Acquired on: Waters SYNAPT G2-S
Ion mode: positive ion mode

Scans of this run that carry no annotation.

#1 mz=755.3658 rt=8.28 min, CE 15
733.692 100
134.045 54
696.349 52
727.946 48
743.689 46
738.727 40
135.838 38
746.606 38
109.979 37
671.326 37
715.036 37
242.188 36
576.694 36
640.868 35
755.373 35
731.372 34
597.545 33
656.310 33

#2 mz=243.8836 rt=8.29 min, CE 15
140.871 100
162.094 71
218.166 67
165.869 60
154.036 56
193.784 56
131.027 53
176.101 51
196.008 47
132.081 38
159.091 36
116.050 36
187.107 33
215.887 31
118.067 30
129.148 29
174.868 27

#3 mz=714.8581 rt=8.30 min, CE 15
666.863 100
667.100 84
110.072 57
537.305 55
232.267 53
340.168 47
484.070 47
138.101 46
438.178 44
265.272 41
421.015 41
243.907 39
486.181 39
257.116 38
380.180 38
595.174 38
708.577 38
354.706 37

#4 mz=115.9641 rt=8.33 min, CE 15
95.710 100
51.689 66
62.032 57
64.342 41
52.988 34

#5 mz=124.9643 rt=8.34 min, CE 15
68.314 100

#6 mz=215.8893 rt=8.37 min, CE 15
174.108 100
92.902 94
128.061 72
150.067 67
128.947 58
137.958 58
134.928 53
135.080 53
135.925 47
170.095 47
204.092 44
160.990 42
162.087 42
66.889 39
90.047 39
95.899 39

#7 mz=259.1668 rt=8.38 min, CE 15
231.866 100
176.860 89
119.957 75
174.101 75
218.123 75
201.075 74
218.883 66
129.915 58
179.921 58
246.114 51
189.872 49
144.047 47
176.933 47
202.131 47
143.022 45
153.067 45
198.834 45
215.177 45

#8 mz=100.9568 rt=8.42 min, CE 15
66.880 100
70.937 96
74.199 85

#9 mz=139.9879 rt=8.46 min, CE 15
98.961 100
99.986 75
61.015 68
134.980 66
137.125 61
108.938 56
100.956 54
101.958 42
62.079 42
79.928 42
130.052 42
63.923 40
108.033 37
138.023 35
73.965 34
65.031 33
75.080 33
108.904 33

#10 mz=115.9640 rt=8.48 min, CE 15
102.873 100
102.915 78
103.160 74
83.762 70
108.813 67
103.194 41

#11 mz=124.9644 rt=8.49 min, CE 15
110.227 100
53.342 96
92.971 83

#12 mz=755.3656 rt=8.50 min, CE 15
221.080 100
579.096 75
311.204 68
423.832 68
680.342 65
731.383 65
468.966 63
752.340 63
632.297 62
374.341 60
110.074 55
686.418 55
401.763 53
542.302 52
730.367 52
360.936 50
261.112 48
313.271 48

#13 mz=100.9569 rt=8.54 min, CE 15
78.108 100
89.001 100
79.884 90
54.075 79
99.097 44
98.970 41
83.874 40
58.966 33
59.899 32
52.996 31
83.022 31
84.914 29
75.947 26
79.908 26
57.011 24
68.914 22
81.069 21
66.074 19

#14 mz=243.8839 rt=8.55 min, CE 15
147.081 100
117.034 75
202.964 54
131.080 53
165.111 53
163.137 49
145.913 44
189.065 44
159.051 42
168.955 41
98.960 36
147.911 34
203.092 33
105.068 32
202.856 31
230.057 31
126.974 29
180.869 27

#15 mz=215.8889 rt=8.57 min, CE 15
106.050 100
158.170 92
143.072 78
110.059 75
77.039 72
170.195 72
203.955 72
175.049 55
121.101 50
179.139 47
214.155 47
77.888 46

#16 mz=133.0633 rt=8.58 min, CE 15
115.963 100
100.956 76
117.962 49
102.956 47
99.951 45
126.965 43
117.957 43
101.959 39
99.959 29
127.963 29

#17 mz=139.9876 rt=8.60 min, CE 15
98.961 100
91.095 77
99.104 70
97.005 52
111.963 45
73.952 42
87.900 42
132.909 36
65.942 33
81.945 33
118.885 32
130.050 31
85.898 30
102.014 30
100.956 29
134.876 29
125.021 28
116.974 27

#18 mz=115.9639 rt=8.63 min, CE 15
84.772 100

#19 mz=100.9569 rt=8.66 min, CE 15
82.049 100
83.951 68
59.929 66
69.884 66
72.028 52
66.936 51
58.014 51
55.068 48
87.892 48
80.989 46
83.006 46
91.887 35
85.077 34
85.873 34
51.042 29
56.927 29
88.875 28
56.936 27

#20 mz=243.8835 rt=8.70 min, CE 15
199.149 100
201.167 100
196.009 92
147.115 86
154.904 83
193.056 81
117.026 78
162.914 78
165.067 75
108.977 72
118.052 72
197.057 72
201.119 72
215.062 69
158.060 67
133.100 64
204.148 64

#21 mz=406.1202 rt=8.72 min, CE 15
200.054 100
129.071 98
406.119 97
298.102 95
218.082 80
109.099 68
146.050 68
365.167 68
346.104 66
188.090 63
386.118 63
386.061 50
291.097 48
305.074 48
152.055 46
296.792 46
308.306 43
340.095 43

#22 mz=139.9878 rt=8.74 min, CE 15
123.982 100
98.959 34
121.952 26
84.899 24
86.052 18
100.957 16
117.022 15
121.049 14
129.082 13
103.015 13
50.069 12
51.048 12
128.830 12
85.090 11
51.070 11
98.098 11
136.820 10
126.049 10

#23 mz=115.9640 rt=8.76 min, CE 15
86.397 100
101.166 90
56.007 79

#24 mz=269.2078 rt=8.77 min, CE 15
236.042 100
161.061 97
159.082 89
139.866 87
134.106 68
168.064 58
171.060 58
186.187 58
98.963 55
210.141 55
132.087 50
213.056 45
176.144 44
150.029 42
109.009 39
184.128 39
212.097 39
115.057 37

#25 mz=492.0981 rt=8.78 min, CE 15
492.095 100
411.084 94
184.892 57
444.096 54
444.807 48
329.771 47
394.680 43
477.271 41
415.984 39
368.683 37
401.700 37
88.041 36
462.291 36
448.065 35
146.022 34
153.023 33
368.672 32
369.687 30

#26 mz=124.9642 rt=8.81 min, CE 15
82.096 100
102.872 89
56.982 70
108.037 68
97.967 57

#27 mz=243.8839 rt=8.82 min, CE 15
185.134 100
162.092 91
175.947 84
88.038 64
206.060 64
212.764 60
199.057 51
133.012 49
229.037 49
148.086 47
207.033 40
229.130 38
232.774 36
133.023 35
200.107 35
190.125 31
73.953 29
134.974 29

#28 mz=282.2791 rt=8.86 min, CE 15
172.861 100
174.861 50
190.874 38
213.891 35
134.094 29
174.866 28
173.861 25
200.858 23
189.876 20
202.856 19
98.962 17
215.883 17
202.861 16
127.036 15
214.887 15
115.963 13
192.872 12
215.893 12

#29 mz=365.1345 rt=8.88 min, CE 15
365.135 100
76.926 11
227.745 9
334.298 8
334.281 7
343.084 7
347.271 5
286.248 5
139.089 5
335.056 5
344.047 5
118.955 5
168.975 4
197.238 4
194.020 4
325.200 4
62.038 4
243.102 4

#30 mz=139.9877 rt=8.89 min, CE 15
98.959 100
98.963 95
57.933 79
98.985 51
95.086 48

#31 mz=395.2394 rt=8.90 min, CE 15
349.232 100
395.237 85
303.229 72
386.324 64
108.859 58
187.008 55
101.094 41
350.234 39
97.962 37
240.937 35
362.166 34
99.026 34
203.036 32
297.808 31
115.965 28
146.988 28
240.079 28
185.887 26

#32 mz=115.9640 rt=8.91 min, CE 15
89.246 100
94.715 15
75.237 10
74.499 7

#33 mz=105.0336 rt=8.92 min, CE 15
81.877 100
68.465 10

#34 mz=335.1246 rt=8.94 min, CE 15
335.125 100
173.837 4
288.105 4
178.082 3
174.164 3
91.054 3
170.211 3
142.147 3
239.047 3
233.090 3
186.897 3
238.997 3
131.910 2
50.057 2
218.065 2
265.083 2
110.962 2
205.206 2

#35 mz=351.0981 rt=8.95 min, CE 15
245.880 100
170.887 92
335.024 90
60.059 82
199.079 80
206.199 78
310.743 73
229.193 67
136.990 65
226.771 63
145.145 55
214.834 51
322.818 51
221.890 47
335.235 47
341.800 47
308.020 45
182.010 34

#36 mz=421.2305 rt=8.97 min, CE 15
421.230 100
172.989 42
148.988 39
133.103 37
155.090 37
121.098 35
296.726 32
170.991 29
241.877 29
326.044 29
105.070 28
207.079 28
321.135 26
208.882 25
262.085 24
187.147 23
293.900 22
372.072 22

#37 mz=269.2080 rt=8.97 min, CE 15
193.102 100
145.062 90
147.083 83
142.074 70
155.909 65
183.051 65
117.071 58
177.029 58
225.125 58
241.786 52
189.115 50
211.098 50
163.053 50
112.969 48
157.092 48
125.840 47
228.229 43
168.040 40

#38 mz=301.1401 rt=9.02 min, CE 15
241.888 100
229.048 77
260.053 66
192.868 61
93.075 58
155.060 56
166.113 51
74.957 49
108.008 46
150.892 46
148.056 45
141.879 44
117.963 43
293.752 42
121.007 41
248.136 40
287.345 40
139.819 39

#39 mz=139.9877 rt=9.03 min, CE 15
100.957 100
98.961 61
97.971 32
121.042 24
121.077 21
72.104 13
136.909 13

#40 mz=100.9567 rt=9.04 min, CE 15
95.323 100
87.295 79

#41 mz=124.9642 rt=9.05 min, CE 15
120.525 100
83.059 68

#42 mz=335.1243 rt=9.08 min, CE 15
154.063 100
106.075 84
161.871 72
314.354 64
193.831 63
156.064 62
162.860 54
234.822 51
332.908 49
275.951 46
188.839 44
197.128 44
248.894 43
140.993 41
216.066 41
235.827 41
91.054 40
120.868 39

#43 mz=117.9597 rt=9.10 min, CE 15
91.436 100
94.435 100
115.056 65

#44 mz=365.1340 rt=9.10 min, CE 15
196.127 100
186.887 94
166.046 87
125.970 72
235.288 70
324.321 70
330.737 70
301.041 68
319.225 66
213.803 64
295.164 64
143.825 64
109.064 60
240.231 60
179.179 55
232.071 51
294.870 51
347.313 51

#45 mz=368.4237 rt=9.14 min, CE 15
368.423 100
164.906 3
303.302 2
158.197 2
365.444 2
51.037 2
331.190 2
105.072 2
324.927 2
248.086 2
322.931 2
327.078 2
119.085 2
321.876 2
323.144 2
116.143 2
217.208 2
323.763 2

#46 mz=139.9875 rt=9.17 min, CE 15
98.961 100
100.955 94
116.055 32
116.971 29
98.965 21

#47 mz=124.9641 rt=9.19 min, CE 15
108.057 100
83.062 64
68.049 61
109.092 42

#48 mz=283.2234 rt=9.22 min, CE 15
172.864 100
174.864 58
156.866 31
72.936 27
176.858 25
215.888 24
283.222 19
213.888 18
190.875 17
203.893 16
173.864 16
200.859 14
76.934 14
165.811 14
134.073 13
150.045 12
200.051 12
213.897 12

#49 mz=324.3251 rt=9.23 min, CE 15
130.067 100
324.326 72
243.883 46
174.863 34
74.939 32
167.869 30
172.859 28
174.858 23
176.858 22
90.032 20
215.887 19
115.056 18
305.056 18
148.027 17
223.227 17
197.879 15
217.886 15
175.863 14

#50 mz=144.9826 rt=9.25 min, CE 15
103.956 100
62.930 33
106.955 25
105.955 21

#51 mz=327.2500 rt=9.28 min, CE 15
327.248 100
217.883 11
306.959 8
176.858 6
273.803 6
86.062 6
223.026 6
175.865 5
268.916 5
274.326 5
145.103 5
301.343 5
172.859 5
174.027 5
187.109 5
256.308 4
315.932 4
138.181 4

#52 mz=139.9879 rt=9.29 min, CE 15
128.061 100
100.956 95
80.974 71
98.960 44

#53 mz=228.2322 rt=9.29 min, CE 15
169.001 100
228.230 33
131.087 22
171.119 21
148.088 18
181.091 17
223.894 12
170.091 10
202.100 9
118.063 9
133.100 8
93.072 8
148.073 8
155.088 7
115.058 6
142.074 6
196.119 6
135.083 5

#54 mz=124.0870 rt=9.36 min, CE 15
124.086 100
107.060 51
119.888 43
109.082 43
81.060 42
68.076 34
108.042 34
110.109 32
102.112 31
108.943 30
81.924 29
116.007 27
91.956 27
121.993 27
93.093 25
113.061 25
97.044 24
115.015 24

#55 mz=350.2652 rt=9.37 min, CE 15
304.256 100
148.088 65
112.054 64
233.207 49
212.237 46
207.989 45
126.883 38
187.867 38
228.040 38
230.901 37
154.074 36
204.083 35
294.014 34
302.062 34
212.034 34
304.251 33
156.080 33
185.008 33

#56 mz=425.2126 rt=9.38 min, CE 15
425.213 100
362.403 50
309.280 46
256.783 45
233.791 36
159.972 35
320.331 35
161.137 33
198.111 33
181.005 32
175.034 30
254.192 30
289.182 30
325.712 30
391.870 29
284.153 28
369.010 28
371.125 28

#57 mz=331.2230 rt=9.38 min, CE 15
233.829 100
232.829 95
114.879 39
150.912 36
234.826 36
230.834 29
292.719 26
310.050 26
260.133 24
110.066 24
288.286 24
300.204 24
158.866 23
205.261 23
240.269 23
91.055 22
160.873 22
197.091 22

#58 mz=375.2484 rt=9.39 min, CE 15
375.253 100
203.121 26
209.125 18
347.664 17
159.091 17
227.789 17
228.254 16
357.056 16
196.840 15
310.084 14
334.172 14
192.103 13
232.107 13
242.108 13
277.112 13
335.171 13
202.093 13
232.831 13

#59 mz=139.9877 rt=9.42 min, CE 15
80.026 100
54.025 95
90.001 95
109.886 86
100.957 73
129.102 61
102.959 59
129.831 57
95.884 54
93.099 45
93.011 43
115.044 43
65.925 41
78.077 41
98.963 41
125.983 38
127.928 38
84.001 36

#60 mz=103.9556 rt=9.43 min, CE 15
66.507 100
69.458 32
77.153 30
59.335 28
74.175 23

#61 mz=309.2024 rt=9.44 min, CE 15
164.012 100
225.101 90
294.152 54
117.981 50
200.117 50
87.028 46
195.106 42
285.281 38
124.888 37
309.203 37
193.068 35
211.097 33
249.090 33
128.055 31
170.019 31
191.835 29
268.977 29
281.047 29

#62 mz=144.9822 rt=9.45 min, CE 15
103.956 100
143.074 32
118.045 26
119.061 26
62.927 19
105.955 17
130.030 14
66.014 13

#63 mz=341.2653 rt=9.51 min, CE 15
341.266 100
144.050 6
240.231 5
133.101 4
210.068 4
240.135 4
105.034 3
326.961 3
133.065 3
132.969 3
260.167 3
293.030 3
297.262 3
217.082 2
300.219 2
215.151 2
253.112 2
242.125 2

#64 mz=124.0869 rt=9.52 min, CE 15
83.062 100
124.086 85
82.068 75

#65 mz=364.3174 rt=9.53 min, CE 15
326.963 100
257.070 65
296.019 60
323.169 59
281.179 54
81.070 51
316.016 51
133.099 50
175.981 47
264.148 40
327.225 39
336.990 39
349.089 36
123.048 34
169.999 34
170.998 34
146.028 33
211.981 33

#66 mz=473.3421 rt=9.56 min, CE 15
473.342 100
362.773 1
202.874 1
160.829 1
186.906 1
425.164 1
355.134 1

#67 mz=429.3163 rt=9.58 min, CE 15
429.317 100
311.295 2
403.888 1

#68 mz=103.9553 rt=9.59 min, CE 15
88.236 100
95.654 61

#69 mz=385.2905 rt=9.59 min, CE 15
385.291 100
184.890 2
298.107 2
120.089 2
319.759 1
278.147 1
180.090 1
239.159 1
129.858 1
203.173 1
343.159 1
165.141 1
186.128 1
258.797 1
268.193 1
200.837 1
210.899 1
198.136 1

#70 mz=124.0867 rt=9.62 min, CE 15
124.087 100
105.138 37
91.910 36
74.939 36
100.992 35
118.945 34
115.882 33
68.892 29
63.078 28
88.003 27
67.935 26
72.104 25
111.975 25
76.994 24
79.973 24
93.051 23
85.025 22
51.022 21

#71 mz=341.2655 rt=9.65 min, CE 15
341.267 100
228.135 47
197.011 26
230.163 26
238.068 26
190.870 23
224.126 23
117.067 22
70.075 21
300.230 21
161.131 20
157.066 20
175.060 20
216.127 20
181.041 19
242.875 19
142.064 18
251.998 18

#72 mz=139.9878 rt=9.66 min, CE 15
98.959 100
98.963 74
111.091 62
97.970 43
121.083 40
100.956 32

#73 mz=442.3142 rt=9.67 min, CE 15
391.891 100
147.062 85
219.175 76
90.064 75
240.808 71
385.208 69
386.949 69
204.048 67
384.170 67
80.081 67
306.940 64
152.058 62
406.329 58
309.134 55
327.224 49
157.024 47
442.310 47
191.005 45

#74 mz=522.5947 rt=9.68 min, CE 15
522.592 100
390.251 21
470.276 18
182.056 17
170.944 16
115.963 14
504.145 14
143.051 14
341.295 14
191.105 13
377.757 13
188.909 10
239.148 10
279.205 10
391.811 10
184.887 10
270.886 10
352.195 10
